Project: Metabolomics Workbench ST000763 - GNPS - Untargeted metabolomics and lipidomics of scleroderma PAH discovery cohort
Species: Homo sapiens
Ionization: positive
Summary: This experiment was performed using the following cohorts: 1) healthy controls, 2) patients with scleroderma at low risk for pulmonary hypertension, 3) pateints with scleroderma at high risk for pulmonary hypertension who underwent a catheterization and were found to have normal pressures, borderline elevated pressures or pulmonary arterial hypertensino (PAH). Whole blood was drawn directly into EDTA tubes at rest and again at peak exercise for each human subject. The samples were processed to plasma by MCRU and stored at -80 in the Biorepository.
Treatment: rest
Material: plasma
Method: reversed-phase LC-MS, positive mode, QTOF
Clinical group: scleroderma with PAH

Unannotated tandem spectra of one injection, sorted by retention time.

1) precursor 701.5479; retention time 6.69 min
338.278 (100.0) 337.274 (91.0) 560.510 (52.4) 364.261 (49.3) 365.264 (43.1) 461.284 (8.0) 683.518 (6.5) 460.280 (4.8) 279.268 (3.5) 559.508 (3.3) 280.271 (3.1)

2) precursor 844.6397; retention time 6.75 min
786.598 (100.0) 844.632 (39.4) 184.073 (13.6)

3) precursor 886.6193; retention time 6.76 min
786.597 (100.0) 886.625 (45.5) 787.599 (44.2) 184.073 (21.6)

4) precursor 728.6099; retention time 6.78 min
710.589 (100.0) 587.535 (67.1) 548.539 (45.6) 338.277 (29.6) 264.269 (29.4) 339.278 (19.1) 337.274 (18.2) 391.280 (14.2) 530.527 (13.5) 392.284 (9.4) 390.277 (8.7) 566.546 (5.3) 236.237 (4.3)

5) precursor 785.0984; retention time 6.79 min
184.074 (100.0) 185.076 (15.9) 785.097 (6.3) 783.552 (6.0) 761.562 (4.0) 783.126 (3.7) 782.558 (3.5)

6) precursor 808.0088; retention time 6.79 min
787.599 (100.0) 786.597 (77.2) 788.600 (47.8) 184.073 (39.9) 749.505 (17.5) 625.512 (14.4) 185.074 (5.3) 603.532 (3.7)

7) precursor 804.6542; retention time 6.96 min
746.603 (100.0) 804.657 (58.5) 184.073 (16.4)

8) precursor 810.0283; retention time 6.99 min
184.073 (100.0) 750.507 (6.3) 626.515 (4.2) 784.586 (4.0) 785.582 (3.5) 125.000 (3.1)

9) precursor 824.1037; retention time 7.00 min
812.611 (100.0) 813.617 (99.3) 184.073 (87.4) 824.105 (39.8) 775.526 (12.5) 776.526 (12.3) 185.076 (9.0) 651.530 (8.7) 652.537 (7.3) 814.620 (5.3) 794.600 (4.1)

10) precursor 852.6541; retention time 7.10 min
794.604 (100.0) 184.073 (26.3) 765.607 (10.7) 764.605 (3.6) 574.522 (3.2)

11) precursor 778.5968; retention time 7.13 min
637.550 (100.0) 389.304 (64.9) 390.277 (26.3) 386.277 (24.2) 387.280 (15.6) 385.273 (12.8) 393.295 (10.9) 392.291 (8.3) 394.300 (6.8) 512.311 (5.1) 760.564 (3.8)

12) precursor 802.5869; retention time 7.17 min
385.271 (100.0) 418.309 (62.0) 184.072 (58.4) 661.543 (38.8) 796.625 (27.2) 746.605 (19.5) 794.609 (12.8) 198.087 (12.3) 789.607 (10.0) 196.070 (8.9) 794.588 (8.6) 785.528 (8.5) 735.521 (8.3) 185.074 (7.9)

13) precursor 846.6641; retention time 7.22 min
788.614 (100.0) 184.074 (16.9)

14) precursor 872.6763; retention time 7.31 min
814.629 (100.0) 184.073 (46.6) 785.650 (20.5) 855.610 (7.2) 219.174 (6.3) 785.527 (3.6)

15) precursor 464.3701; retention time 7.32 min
74.098 (100.0) 464.368 (71.1) 88.112 (16.7) 447.352 (9.1) 102.130 (7.6) 165.045 (5.5) 405.363 (4.3) 165.030 (4.2) 341.019 (4.0) 137.009 (3.8)

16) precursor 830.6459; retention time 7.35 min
184.072 (100.0) 772.622 (76.4) 772.594 (44.0) 822.653 (34.3) 689.574 (29.1) 821.655 (28.0) 795.630 (20.5) 185.076 (19.6) 800.662 (16.8) 771.496 (16.5) 821.626 (15.1) 812.676 (13.2) 797.603 (11.2) 668.597 (10.2)

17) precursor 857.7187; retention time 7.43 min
799.663 (100.0) 857.708 (37.1) 184.073 (16.7) 797.641 (7.4)

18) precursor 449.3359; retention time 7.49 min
449.337 (100.0) 59.063 (65.1) 419.310 (46.8) 410.306 (5.2) 419.810 (4.8) 262.255 (4.2) 162.947 (3.0) 222.022 (2.0)

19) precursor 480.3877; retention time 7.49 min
480.393 (100.0) 88.113 (70.6) 89.116 (27.5) 420.320 (8.6) 463.472 (5.4) 372.974 (4.3) 463.370 (4.2) 463.389 (3.8) 411.316 (3.4) 419.821 (2.9)

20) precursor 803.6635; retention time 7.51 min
803.666 (100.0) 413.265 (31.4) 184.073 (13.2) 185.077 (3.2) 186.077 (2.7) 799.662 (1.2)

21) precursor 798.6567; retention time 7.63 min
787.666 (100.0) 184.073 (56.1) 750.573 (24.6) 657.581 (16.7) 407.313 (16.1) 788.666 (12.3) 626.582 (9.6) 391.284 (6.1) 780.651 (5.3) 392.290 (4.4) 751.569 (3.4)

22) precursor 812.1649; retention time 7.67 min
809.652 (100.0) 810.650 (95.4) 787.668 (71.6) 184.074 (66.3) 788.667 (65.2) 812.161 (57.1) 752.581 (31.0) 753.589 (23.3) 628.591 (20.2) 751.581 (18.3) 776.591 (18.1) 750.571 (17.8) 627.589 (11.3) 626.575 (10.3)

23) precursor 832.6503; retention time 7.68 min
184.073 (100.0) 774.646 (27.6) 691.602 (26.1) 649.522 (20.6) 670.642 (18.4) 185.075 (17.7) 788.667 (16.4) 745.605 (15.8) 448.336 (14.1) 387.281 (13.7) 630.625 (13.0) 773.507 (12.8) 774.576 (12.4) 774.620 (12.2)

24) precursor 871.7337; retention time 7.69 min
813.681 (100.0) 871.735 (17.1) 184.073 (13.2) 811.655 (5.3)

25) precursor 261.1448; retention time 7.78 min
98.978 (100.0) 160.000 (39.4) 159.035 (37.5) 158.997 (31.8) 99.980 (23.7) 200.058 (12.6) 82.998 (10.8) 141.038 (10.6) 177.080 (7.9) 201.062 (4.2) 140.007 (3.5)

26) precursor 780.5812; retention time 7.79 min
780.586 (100.0) 361.274 (20.1) 420.324 (13.9) 639.572 (9.4) 484.285 (1.7) 494.367 (1.3) 721.471 (1.3) 745.631 (0.9) 269.224 (0.9) 721.506 (0.6) 389.299 (0.6)

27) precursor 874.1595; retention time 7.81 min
815.697 (100.0) 874.155 (55.7) 184.072 (48.9) 815.586 (44.6) 816.702 (21.4) 844.146 (12.8) 835.663 (11.6) 816.665 (11.0) 836.666 (10.3) 849.693 (7.3) 814.581 (7.1) 844.642 (6.5) 837.672 (6.4) 790.613 (6.2)

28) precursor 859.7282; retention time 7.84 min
801.680 (100.0) 859.731 (23.7) 184.073 (16.0)

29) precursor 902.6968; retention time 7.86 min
902.693 (100.0) 801.679 (11.5) 184.073 (10.3) 844.669 (2.9) 802.680 (1.9) 815.691 (1.6) 823.657 (1.3)

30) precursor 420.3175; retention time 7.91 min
420.318 (100.0) 411.311 (22.0) 325.043 (14.0) 162.948 (9.6) 313.002 (7.8) 250.255 (7.5) 403.247 (6.6) 222.023 (5.4) 319.163 (3.9) 343.058 (3.4) 323.003 (3.3) 150.028 (3.1) 411.814 (2.9) 403.161 (2.9)

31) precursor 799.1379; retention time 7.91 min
391.288 (100.0) 392.287 (51.4) 149.023 (25.5) 739.563 (15.5) 184.078 (12.1) 740.566 (7.8) 408.302 (7.7) 280.154 (6.4)

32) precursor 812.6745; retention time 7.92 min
801.683 (100.0) 184.073 (28.9) 794.676 (22.1) 764.594 (19.8) 802.681 (8.2) 632.625 (7.7) 640.592 (6.1)

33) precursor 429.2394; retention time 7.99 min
429.242 (100.0) 165.091 (80.9) 205.123 (12.7) 411.363 (10.6) 177.094 (8.9) 149.099 (8.7) 163.111 (7.9) 219.136 (7.2) 191.110 (6.3) 88.115 (6.3) 57.076 (5.6) 401.336 (5.2) 261.188 (4.9) 275.190 (4.0)

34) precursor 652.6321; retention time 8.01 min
652.632 (100.0) 59.063 (10.5) 634.619 (4.2) 616.590 (3.4) 643.526 (3.3) 236.240 (1.6) 576.576 (1.6) 88.114 (1.6) 264.272 (0.9) 355.281 (0.8) 617.568 (0.8) 616.615 (0.8) 603.590 (0.8) 599.602 (0.8)

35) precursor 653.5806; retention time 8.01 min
653.580 (100.0) 59.064 (43.9) 236.228 (15.5) 635.622 (14.6) 88.115 (14.2) 594.590 (14.1) 576.562 (13.0) 576.575 (9.3) 356.312 (5.8) 618.558 (5.8) 339.283 (5.7) 310.284 (4.1) 413.256 (3.1) 536.532 (1.8)

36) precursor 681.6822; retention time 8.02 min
681.683 (100.0) 664.458 (74.3) 608.392 (24.1) 88.113 (18.9) 576.572 (15.4) 496.274 (12.3) 552.328 (9.3) 59.065 (7.4) 495.269 (5.3) 60.086 (4.0) 551.328 (3.8) 576.604 (2.6) 236.228 (2.5)

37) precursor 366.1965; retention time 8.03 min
279.093 (100.0) 88.114 (50.2) 366.200 (19.9) 282.184 (9.6) 201.040 (7.4) 279.176 (6.6) 264.133 (5.1) 331.239 (4.3)

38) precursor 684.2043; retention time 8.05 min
684.201 (100.0) 429.088 (25.1) 341.016 (15.3) 355.069 (11.1) 221.084 (4.4) 281.049 (2.6) 207.030 (2.2) 266.999 (2.1) 400.984 (1.8) 147.066 (1.2) 295.100 (1.0) 324.989 (0.9) 489.052 (0.9)

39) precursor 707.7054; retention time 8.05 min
88.113 (100.0) 602.582 (56.3) 620.598 (22.3) 584.571 (11.2) 262.254 (10.6) 630.535 (3.5)

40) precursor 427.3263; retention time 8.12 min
427.326 (100.0) 418.325 (27.6) 162.946 (12.8) 264.265 (8.7) 222.015 (5.1) 322.206 (3.4) 185.116 (2.7) 308.206 (1.2) 185.129 (1.0) 406.333 (0.9)

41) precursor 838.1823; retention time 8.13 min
779.610 (100.0) 778.605 (79.3) 654.612 (52.1) 655.619 (49.4) 838.179 (23.8)

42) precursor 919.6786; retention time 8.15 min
919.680 (100.0) 837.679 (90.1) 778.610 (17.3) 654.615 (7.2)

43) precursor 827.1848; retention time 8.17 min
816.701 (100.0) 815.699 (98.9) 184.074 (41.6) 827.189 (38.5) 778.611 (27.9) 779.613 (17.0) 654.615 (13.4) 817.706 (6.6) 655.628 (5.2) 655.601 (3.1)

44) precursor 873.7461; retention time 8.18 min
815.700 (100.0) 873.741 (39.9) 184.074 (15.0)

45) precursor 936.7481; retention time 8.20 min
878.695 (100.0) 936.744 (35.1) 851.678 (23.4) 184.073 (6.1) 838.682 (4.5)

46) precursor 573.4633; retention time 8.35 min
573.465 (100.0) 59.063 (18.8) 538.529 (3.1) 483.318 (2.1) 88.115 (2.0) 430.363 (1.7) 314.282 (1.4) 313.262 (1.4) 556.538 (1.4) 356.285 (1.2) 355.279 (1.2) 182.158 (1.1) 556.511 (0.8) 455.228 (0.7)

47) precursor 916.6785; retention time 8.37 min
916.669 (100.0) 829.710 (37.0) 834.673 (19.7) 856.650 (5.7) 857.603 (5.2) 184.071 (4.9) 821.472 (3.5) 733.608 (2.4) 88.113 (1.8) 851.698 (1.7) 623.508 (1.6) 881.555 (1.4) 863.537 (1.3) 856.683 (1.3)

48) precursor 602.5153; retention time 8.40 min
602.515 (100.0) 88.113 (41.6) 385.328 (1.9) 336.288 (1.5)

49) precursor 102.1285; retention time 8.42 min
102.129 (100.0) 60.047 (51.7) 60.084 (38.6) 58.068 (6.3) 74.098 (3.6) 57.074 (1.6)

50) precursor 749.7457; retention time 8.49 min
662.454 (100.0) 369.351 (16.5) 294.111 (7.4) 749.746 (7.2) 88.112 (3.3)

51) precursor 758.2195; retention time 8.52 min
758.219 (100.0) 281.051 (17.2) 503.106 (14.4) 429.087 (10.4) 341.016 (7.7) 355.070 (6.0) 415.036 (5.5) 221.083 (3.9) 147.065 (2.0) 207.032 (1.4) 326.966 (1.3) 295.102 (1.0) 184.073 (0.9) 266.998 (0.9)

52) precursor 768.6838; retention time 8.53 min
768.680 (100.0) 88.113 (17.4) 184.072 (1.9) 627.527 (1.4) 308.299 (1.2) 579.533 (1.2) 627.568 (1.0) 495.398 (1.0) 389.302 (1.0) 669.661 (0.8) 309.304 (0.7) 708.531 (0.6)

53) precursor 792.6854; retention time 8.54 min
792.680 (100.0) 88.113 (16.7) 641.552 (5.9) 493.391 (4.9) 495.410 (3.1) 775.616 (3.1) 519.400 (2.8) 607.558 (2.5) 387.288 (2.3) 603.544 (1.9) 308.294 (1.8) 774.536 (1.6) 184.075 (1.5) 577.520 (1.5)

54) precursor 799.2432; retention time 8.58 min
799.245 (100.0) 392.285 (34.4) 391.284 (28.7) 149.021 (11.9) 59.063 (6.2) 279.158 (5.0) 184.072 (4.3) 739.447 (4.3) 167.032 (4.2) 695.594 (4.1) 408.305 (3.5) 409.321 (2.8) 750.513 (1.9) 739.587 (1.9)

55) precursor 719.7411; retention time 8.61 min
719.737 (100.0) 88.113 (26.2) 632.633 (10.8) 618.619 (7.4) 370.354 (4.6) 702.591 (4.3) 282.281 (4.0) 339.295 (3.3) 340.296 (3.2) 651.645 (3.1) 702.556 (2.7) 283.284 (2.6) 589.453 (2.1) 221.116 (2.1)

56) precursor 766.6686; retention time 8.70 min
766.666 (100.0) 88.113 (15.1) 282.281 (2.9) 387.290 (2.3) 581.542 (2.0) 308.296 (1.8) 361.271 (1.7) 684.640 (1.4) 580.552 (1.2) 184.070 (1.0) 725.544 (1.0) 708.369 (1.0) 707.491 (1.0) 486.354 (1.0)

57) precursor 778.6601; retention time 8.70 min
778.655 (100.0) 743.620 (59.8) 473.329 (19.4) 221.046 (12.1) 761.637 (9.5) 725.614 (5.7) 731.577 (2.8) 461.294 (2.3) 760.745 (2.1) 100.112 (2.0) 491.346 (1.8) 677.480 (1.8)

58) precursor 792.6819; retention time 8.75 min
792.680 (100.0) 88.113 (21.4) 757.607 (2.5) 308.295 (2.2) 607.579 (2.1) 184.075 (2.0) 387.292 (1.5) 306.279 (1.5) 774.549 (1.4) 607.552 (1.3) 369.361 (1.1) 385.264 (1.0) 762.505 (0.8) 732.436 (0.7)

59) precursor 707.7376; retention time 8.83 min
707.734 (100.0) 88.113 (26.6) 690.709 (15.1) 620.629 (11.0) 608.623 (6.0) 630.528 (5.3) 690.600 (4.1) 621.641 (4.0) 690.564 (3.8) 667.227 (3.7) 608.651 (3.3) 59.063 (3.1) 672.607 (3.1) 369.357 (3.0)

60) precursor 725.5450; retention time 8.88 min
725.553 (100.0) 634.640 (40.0) 370.353 (25.0) 369.351 (19.9) 88.113 (14.1) 335.126 (11.8) 672.622 (10.9) 652.641 (10.5) 638.647 (9.1) 633.638 (8.2) 413.272 (7.2) 74.099 (7.0) 651.644 (5.2) 616.629 (5.0)

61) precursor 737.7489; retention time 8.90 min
737.744 (100.0) 88.113 (56.9) 632.631 (40.4) 650.641 (17.5) 264.268 (6.6) 614.620 (3.2)

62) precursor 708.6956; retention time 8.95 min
708.695 (100.0) 691.580 (16.6) 673.578 (15.5) 361.309 (13.9) 313.275 (10.1) 59.064 (8.4) 385.347 (5.1) 435.344 (3.4) 88.114 (3.1) 691.724 (3.0) 333.280 (2.2) 650.645 (2.1) 549.494 (1.9) 409.334 (1.8)

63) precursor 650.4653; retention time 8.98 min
650.466 (100.0) 632.631 (28.1) 264.268 (9.0) 282.278 (2.5) 614.621 (2.4) 563.402 (1.9) 300.289 (1.5) 443.294 (1.3)

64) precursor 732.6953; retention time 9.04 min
732.693 (100.0) 88.113 (12.3) 646.651 (3.9) 674.641 (3.6) 184.073 (2.0) 715.583 (2.0) 664.651 (1.6) 370.355 (1.0) 373.278 (0.9) 628.637 (0.9) 646.625 (0.8) 730.351 (0.8) 715.507 (0.8) 696.776 (0.7)

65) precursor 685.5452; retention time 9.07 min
685.550 (100.0) 468.410 (33.8) 440.380 (19.2) 467.406 (14.5) 439.379 (11.1) 496.439 (7.1) 317.206 (5.4) 412.350 (4.8) 369.352 (4.7) 411.341 (4.1) 495.435 (2.3) 524.472 (1.7) 183.174 (1.5)

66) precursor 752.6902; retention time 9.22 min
752.683 (100.0) 88.113 (23.2) 361.271 (1.7) 74.099 (1.4) 750.271 (1.3) 711.394 (1.3) 611.540 (1.2) 664.639 (1.1) 661.652 (1.1) 711.551 (1.1) 579.536 (1.0) 392.303 (1.0) 369.343 (0.7)

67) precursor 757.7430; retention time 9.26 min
757.739 (100.0) 100.113 (23.0) 697.587 (20.0) 337.241 (4.8) 338.244 (4.4) 83.088 (1.2) 398.291 (0.9) 417.305 (0.8) 397.304 (0.7)

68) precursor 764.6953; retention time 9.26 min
682.624 (100.0) 702.601 (97.1) 579.533 (52.5) 679.613 (30.4) 100.113 (21.1) 102.129 (18.6) 343.258 (17.9) 681.615 (10.7) 369.350 (6.0) 422.327 (5.8) 413.269 (5.7) 704.628 (4.2) 467.400 (4.0) 704.602 (4.0)

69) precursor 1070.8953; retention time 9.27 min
1070.889 (100.0) 680.618 (71.7) 413.265 (60.7)

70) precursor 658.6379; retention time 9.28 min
658.645 (100.0) 640.626 (48.4) 369.351 (10.4) 360.352 (5.8) 641.583 (1.6)

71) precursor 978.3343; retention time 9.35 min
978.340 (100.0) 88.113 (32.4) 943.799 (5.8) 925.803 (3.3) 913.486 (2.7) 893.727 (1.9) 918.494 (1.7) 89.117 (1.4) 893.657 (1.1) 918.629 (1.1) 893.681 (1.0)

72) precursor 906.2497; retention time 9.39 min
906.255 (100.0) 429.087 (14.7) 355.069 (10.2) 341.017 (3.7) 281.052 (2.7) 221.086 (2.5) 415.032 (1.0) 503.107 (1.0) 295.103 (1.0) 846.547 (0.9) 207.034 (0.8) 147.065 (0.7) 889.228 (0.7) 889.682 (0.7)

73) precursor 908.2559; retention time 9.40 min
908.255 (100.0) 597.487 (72.3) 599.501 (30.3) 891.707 (26.7) 601.516 (11.7) 431.087 (7.1) 623.506 (5.9) 587.463 (5.1) 429.086 (4.6) 355.069 (4.4) 430.088 (3.9) 621.487 (3.9) 311.259 (3.7) 613.486 (3.5)

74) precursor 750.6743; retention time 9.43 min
750.673 (100.0) 88.113 (25.0)

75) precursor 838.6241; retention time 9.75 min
838.626 (100.0) 761.506 (23.3) 773.542 (17.9) 791.550 (16.5) 579.524 (6.1) 578.522 (3.4) 533.748 (2.1) 614.889 (2.1) 521.272 (1.9) 577.533 (1.8) 551.486 (1.7) 534.752 (1.7) 803.585 (1.6) 532.738 (1.5)

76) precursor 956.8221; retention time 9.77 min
956.816 (100.0) 874.697 (14.5) 88.113 (5.0) 898.692 (3.7) 871.669 (2.7) 939.767 (1.7) 898.736 (1.0) 849.530 (0.9) 939.708 (0.7) 184.077 (0.6)

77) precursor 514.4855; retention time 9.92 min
88.113 (100.0) 514.480 (77.1) 413.267 (20.7) 497.456 (3.6)

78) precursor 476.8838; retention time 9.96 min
460.275 (100.0) 102.122 (7.8) 394.215 (7.7) 88.119 (7.3) 89.117 (3.7)

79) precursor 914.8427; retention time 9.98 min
603.533 (100.0) 897.751 (22.3) 615.497 (7.4) 601.516 (7.3) 88.114 (5.5)

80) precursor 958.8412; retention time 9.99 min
876.712 (100.0) 900.712 (9.1) 88.113 (3.9) 941.756 (3.8) 873.672 (3.2) 637.515 (3.1)

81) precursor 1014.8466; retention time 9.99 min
1014.839 (100.0) 88.115 (8.6) 876.719 (8.5) 929.731 (6.5) 954.632 (3.3) 875.669 (2.5) 850.711 (2.5) 847.528 (2.5) 955.690 (1.9) 902.720 (1.9) 877.719 (1.9) 604.544 (1.6) 955.661 (1.3) 954.688 (1.3)

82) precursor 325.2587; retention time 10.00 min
88.113 (100.0) 238.156 (20.7) 223.109 (11.2) 308.258 (11.1) 283.193 (10.6) 208.174 (10.6) 196.148 (9.4) 224.176 (8.3) 264.987 (7.7) 127.096 (5.3) 164.074 (4.0) 102.128 (4.0) 84.083 (4.0) 266.163 (3.9)

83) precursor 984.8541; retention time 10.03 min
902.719 (100.0) 984.844 (84.0) 926.718 (22.0) 899.700 (10.8) 88.113 (4.9)

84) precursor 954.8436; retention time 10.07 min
954.840 (100.0) 102.128 (13.9) 937.748 (3.1) 88.113 (3.1) 847.539 (2.3) 952.761 (1.2) 372.100 (1.0) 371.103 (0.8) 355.071 (0.7) 623.298 (0.6) 446.113 (0.6) 445.118 (0.5) 429.080 (0.5)

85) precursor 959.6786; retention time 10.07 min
959.677 (100.0) 901.725 (44.5) 877.708 (14.0) 941.849 (3.5) 899.679 (3.1) 942.774 (3.0) 639.507 (3.0) 638.516 (2.9) 637.516 (2.5) 611.502 (2.4) 612.527 (2.0) 614.528 (1.8) 941.885 (1.7) 876.680 (1.5)

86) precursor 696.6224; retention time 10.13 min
581.537 (100.0) 696.630 (79.1) 679.593 (48.4) 614.480 (21.7) 417.367 (21.6) 177.097 (9.6) 579.525 (8.7) 151.074 (5.7) 399.361 (4.1) 215.138 (3.0)

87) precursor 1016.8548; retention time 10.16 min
1016.859 (100.0) 88.113 (11.7) 956.734 (7.1) 956.685 (6.2) 878.746 (4.9) 957.740 (4.2) 999.703 (3.7) 931.739 (3.5) 162.109 (2.2) 879.742 (2.1) 602.521 (2.0) 852.685 (1.9) 957.685 (1.5) 677.454 (1.2)

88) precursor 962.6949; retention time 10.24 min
962.703 (100.0) 877.724 (82.4) 904.742 (25.8) 880.731 (3.7) 927.798 (2.6) 945.795 (2.5)

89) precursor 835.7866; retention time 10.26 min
562.490 (100.0) 538.489 (89.5) 576.503 (83.3) 578.521 (49.6) 537.486 (47.7) 561.486 (45.3) 575.501 (33.5) 536.474 (28.4) 564.505 (25.8) 577.519 (20.4) 535.469 (14.4) 550.490 (13.5) 563.500 (12.5) 590.521 (7.4)

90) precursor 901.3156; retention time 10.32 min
579.524 (100.0) 578.520 (80.8) 580.526 (41.0) 577.512 (34.5) 627.522 (34.4) 884.769 (28.1) 901.316 (26.5) 601.509 (25.8) 626.520 (18.1) 883.762 (18.0) 628.528 (16.7) 602.512 (16.0) 600.506 (15.6) 596.854 (8.8)

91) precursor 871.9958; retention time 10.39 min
572.576 (100.0) 854.797 (79.4) 854.837 (73.3) 574.604 (70.1) 574.499 (65.1) 550.481 (58.8) 853.721 (55.0) 599.483 (40.9) 601.506 (30.7) 393.380 (24.9) 600.603 (20.5) 572.541 (20.0) 853.696 (12.2) 600.515 (10.2)
